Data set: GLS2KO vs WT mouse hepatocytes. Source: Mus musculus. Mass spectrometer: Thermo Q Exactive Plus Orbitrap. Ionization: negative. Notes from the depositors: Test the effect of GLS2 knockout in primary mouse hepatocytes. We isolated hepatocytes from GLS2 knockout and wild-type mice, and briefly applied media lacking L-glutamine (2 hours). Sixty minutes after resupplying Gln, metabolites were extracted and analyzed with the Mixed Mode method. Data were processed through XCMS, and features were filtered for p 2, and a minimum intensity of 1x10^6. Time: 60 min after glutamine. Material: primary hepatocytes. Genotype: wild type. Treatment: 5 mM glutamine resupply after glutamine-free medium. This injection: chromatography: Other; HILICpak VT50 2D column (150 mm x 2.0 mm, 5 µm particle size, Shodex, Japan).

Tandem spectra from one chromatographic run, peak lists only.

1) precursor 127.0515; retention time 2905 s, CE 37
[
126.9054 / 100
127.0484 / 1
]

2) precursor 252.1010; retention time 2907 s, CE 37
[
193.0877 / 100
252.1015 / 93
126.9052 / 41
151.0402 / 41
208.1103 / 31
195.0309 / 8
180.1118 / 5
178.0630 / 5
117.8713 / 4
52.0368 / 4
]

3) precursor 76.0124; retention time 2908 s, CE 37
[
76.0124 / 100
63.2678 / 9
]

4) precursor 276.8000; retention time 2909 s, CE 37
[
126.9054 / 100
276.8002 / 73
]

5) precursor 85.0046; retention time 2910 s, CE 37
[
85.0046 / 100
72.3602 / 23
52.3908 / 16
64.3910 / 13
]

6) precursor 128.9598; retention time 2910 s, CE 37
[
71.2061 / 100
85.0299 / 44
115.6554 / 21
96.0561 / 18
51.9692 / 17
]

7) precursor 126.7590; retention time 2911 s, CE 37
[
126.9054 / 100
]

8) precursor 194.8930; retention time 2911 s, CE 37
[
126.9054 / 100
70.9988 / 10
194.8931 / 3
]

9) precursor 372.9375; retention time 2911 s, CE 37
[
126.9054 / 100
149.1470 / 3
100.0682 / 3
148.0921 / 3
162.0790 / 3
235.9497 / 3
92.0957 / 2
]

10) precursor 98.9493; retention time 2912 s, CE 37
[
98.9493 / 100
82.9544 / 4
]

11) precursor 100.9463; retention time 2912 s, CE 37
[
100.9464 / 100
84.9514 / 4
]

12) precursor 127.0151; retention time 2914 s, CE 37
[
126.9054 / 100
]

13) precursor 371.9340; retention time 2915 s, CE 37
[
126.9054 / 100
]

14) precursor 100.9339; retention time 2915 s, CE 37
[
84.9514 / 100
]

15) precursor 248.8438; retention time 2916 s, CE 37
[
98.9494 / 100
248.8437 / 17
126.9054 / 9
]

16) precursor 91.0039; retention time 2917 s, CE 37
[
72.5479 / 100
75.8304 / 64
51.4048 / 63
61.1803 / 54
75.7121 / 54
54.5026 / 51
]

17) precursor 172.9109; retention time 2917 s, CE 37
[
127.1132 / 100
75.0090 / 56
61.9800 / 51
131.0010 / 47
]

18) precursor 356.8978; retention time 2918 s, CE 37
[
126.9054 / 100
71.8693 / 7
255.5176 / 4
128.1298 / 4
337.6096 / 3
158.9237 / 3
]

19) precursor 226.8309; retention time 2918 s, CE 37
[
226.8311 / 100
99.9259 / 61
126.9050 / 3
96.8634 / 2
]

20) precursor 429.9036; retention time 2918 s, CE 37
[
126.9055 / 100
308.6241 / 9
120.5150 / 9
51.4977 / 9
69.0634 / 8
73.6590 / 8
]

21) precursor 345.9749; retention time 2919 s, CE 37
[
100.9464 / 100
295.8683 / 13
86.7133 / 11
54.6295 / 11
78.7697 / 11
]

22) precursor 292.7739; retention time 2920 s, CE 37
[
126.9054 / 100
292.7742 / 38
149.6977 / 3
92.5539 / 3
65.0802 / 2
162.4180 / 2
83.3617 / 2
]

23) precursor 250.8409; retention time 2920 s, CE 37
[
100.9465 / 100
126.9056 / 10
250.8429 / 6
116.9378 / 4
76.9085 / 4
79.8984 / 4
]

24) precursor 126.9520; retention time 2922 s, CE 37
[
126.9055 / 100
127.0519 / 1
]

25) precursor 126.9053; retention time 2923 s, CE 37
[
126.9054 / 100
]

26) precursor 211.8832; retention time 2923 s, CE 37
[
126.9055 / 100
211.8836 / 11
72.8691 / 3
92.5496 / 2
198.9608 / 2
163.4396 / 2
]

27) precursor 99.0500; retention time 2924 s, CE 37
[
82.9544 / 100
]

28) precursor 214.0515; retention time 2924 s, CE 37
[
214.0516 / 100
53.1424 / 5
77.0302 / 5
76.6946 / 5
]

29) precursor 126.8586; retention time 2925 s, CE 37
[
126.9054 / 100
]

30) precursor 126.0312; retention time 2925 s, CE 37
[
126.0316 / 100
99.7817 / 78
103.0463 / 65
]

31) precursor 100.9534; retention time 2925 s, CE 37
[
84.9515 / 100
]

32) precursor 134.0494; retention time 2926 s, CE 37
[
134.0481 / 100
107.0367 / 34
72.2737 / 7
92.0258 / 6
72.2702 / 4
111.8111 / 4
63.6408 / 4
52.5700 / 3
]

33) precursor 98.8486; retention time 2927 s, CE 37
[
82.9544 / 100
]

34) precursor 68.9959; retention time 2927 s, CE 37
[
68.9959 / 100
54.0436 / 12
]

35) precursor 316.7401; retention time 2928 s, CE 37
[
316.7404 / 100
126.9053 / 30
109.9725 / 2
]

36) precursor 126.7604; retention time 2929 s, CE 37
[
126.9052 / 100
]

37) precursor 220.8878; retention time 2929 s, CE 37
[
98.9494 / 100
220.8882 / 6
217.9484 / 4
69.0134 / 3
]

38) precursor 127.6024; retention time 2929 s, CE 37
[
110.8722 / 100
107.0391 / 87
]

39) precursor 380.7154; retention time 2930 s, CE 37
[
126.9054 / 100
380.7155 / 12
]

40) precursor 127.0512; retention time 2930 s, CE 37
[
126.9054 / 100
127.0500 / 1
]
